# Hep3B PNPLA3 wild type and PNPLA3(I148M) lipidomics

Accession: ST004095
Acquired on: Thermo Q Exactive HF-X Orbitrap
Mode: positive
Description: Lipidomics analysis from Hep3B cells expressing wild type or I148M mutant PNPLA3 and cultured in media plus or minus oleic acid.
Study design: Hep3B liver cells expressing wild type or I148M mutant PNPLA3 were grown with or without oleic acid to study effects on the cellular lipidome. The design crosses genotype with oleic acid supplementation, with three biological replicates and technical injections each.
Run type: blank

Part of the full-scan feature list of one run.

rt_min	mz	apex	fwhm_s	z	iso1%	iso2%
19.40	896.7700	4.6e5	10	-	-	-
19.40	745.6967	2.1e5	7	-	-	-
19.46	701.6904	2.1e5	13	-	-	-
19.48	897.7729	2.3e5	12	-	-	-
19.49	214.4905	2.3e5	29	-	-	-
19.51	1565.4130	1.8e6	6	1	103	48
19.51	1548.3856	6.8e5	5	1	114	80
19.51	1528.4190	3.3e5	4	1	83	-
19.51	1592.4251	2.7e5	4	1	117	-
19.51	249.1546	2.0e5	296	-	-	-
19.52	760.6701	2.4e5	5	-	-	-
19.53	931.9168	6.4e5	5	1	62	-
19.55	968.9151	1.9e6	5	1	70	24
19.55	951.8846	1.4e6	5	1	73	27
19.55	995.9196	3.9e5	5	1	75	-
19.56	1646.4477	1.0e6	4	1	154	-
19.56	1674.4579	2.4e5	4	1	138	-
19.58	1250.1351	7.4e5	6	1	97	45
19.58	1230.1675	3.2e5	4	1	84	-
19.59	1267.1578	7.7e5	6	1	93	42
19.62	745.6971	2.5e5	94	-	-	-
19.67	847.8231	2.0e5	7	-	-	-
19.74	768.7081	4.9e5	6	1	66	-
19.76	1720.4657	9.7e5	4	1	156	-
19.76	1749.4788	2.4e5	4	-	-	-
19.77	820.7408	4.1e5	13	1	65	-
19.79	794.7230	4.0e5	13	1	58	-
19.79	701.6904	2.0e5	18	-	-	-
19.80	846.7545	2.6e5	18	-	-	-
19.82	1294.1725	3.8e5	5	1	122	67
19.82	551.2403	3.4e5	322	-	-	-
19.83	1250.1362	2.1e6	5	1	83	41
19.83	1267.1624	1.8e6	5	1	95	42
19.83	1230.1667	5.2e5	5	1	87	-
19.83	1272.1183	2.0e5	5	1	106	-
19.85	700.6354	2.5e5	15	-	-	-
19.85	847.7559	2.0e5	14	-	-	-
19.88	898.7858	1.2e6	9	1	60	22
19.88	783.7264	2.1e5	13	-	-	-
19.88	903.7410	2.1e5	9	1	84	-
19.89	872.7699	5.1e5	9	1	71	38
19.92	1794.4853	7.0e5	4	1	153	-
19.94	808.7388	2.9e5	16	-	-	-
19.95	214.4895	2.3e5	40	-	-	-
20.01	782.7241	3.4e5	5	-	-	-
20.03	230.2478	2.4e5	600	-	-	-
20.04	731.6863	2.2e5	56	-	-	-
20.04	262.2376	2.0e5	148	-	-	-
20.06	996.9419	2.0e5	4	1	85	-
20.06	740.7044	2.0e5	63	-	-	-
20.07	1102.9367	2.1e5	4	1	70	-
20.09	1868.5055	5.1e5	4	1	156	-
20.17	875.8535	2.4e5	4	-	-	-
20.23	1943.5243	5.6e5	4	1	165	-
20.26	822.7540	8.6e5	10	1	80	-
20.26	849.7729	5.9e5	12	1	34	-
20.26	853.7252	2.3e5	10	-	-	-
20.28	801.6931	8.2e5	4	1	66	17
20.28	523.4722	3.1e5	4	-	-	-
20.28	852.7632	2.6e5	4	-	-	-
20.29	796.7386	4.5e6	5	1	49	17
20.29	817.6682	3.0e5	4	-	-	-
20.31	900.8011	2.4e6	6	1	61	22
20.31	905.7563	4.0e5	4	1	73	-
20.31	927.8100	2.3e5	7	1	70	-
20.32	874.7853	1.4e6	6	1	79	24
20.32	879.7403	2.8e5	6	1	60	-
20.34	848.7700	9.2e5	12	-	-	-
20.35	731.6622	2.2e5	26	-	-	-
20.50	573.2959	2.3e5	44	-	-	-
20.50	862.7862	2.0e5	9	1	76	-
20.53	836.7701	3.9e5	14	1	57	32
20.54	810.7544	8.2e5	5	1	48	-
20.65	336.3107	3.1e5	273	-	-	-
20.66	731.6610	2.2e5	48	-	-	-
20.69	954.8328	2.6e5	4	1	54	-
20.69	701.6905	2.4e5	75	-	-	-
20.72	902.8168	4.3e6	5	1	66	23
20.72	907.7725	7.1e5	5	1	56	-
20.72	929.8281	3.2e5	4	1	76	-
20.74	876.8012	3.3e6	6	1	63	20
20.74	881.7565	4.5e5	6	1	71	-
20.75	577.5155	2.4e5	12	-	-	-
20.75	1549.4165	2.1e5	4	1	89	-
20.77	850.7854	2.3e6	6	-	-	-
20.77	1847.6708	2.3e5	5	1	146	-
20.78	855.7401	3.6e5	6	1	53	-
20.78	214.4922	3.1e5	27	-	-	-
20.79	824.7701	5.0e7	5	1	57	16
20.79	829.7253	6.9e6	5	1	57	21
20.79	551.5032	4.2e6	4	1	44	9
20.79	851.7838	3.6e6	6	1	51	15
20.79	880.7955	2.3e6	4	1	54	14
20.79	845.6993	2.0e6	5	1	58	22
20.79	866.8171	4.8e5	5	-	-	-
20.79	380.3370	3.3e5	357	-	-	-
20.79	286.2376	2.3e5	166	-	-	-
20.81	940.8517	2.1e5	30	-	-	-
20.84	954.8324	3.2e5	4	1	76	-
20.90	231.0933	3.7e5	61	-	-	-
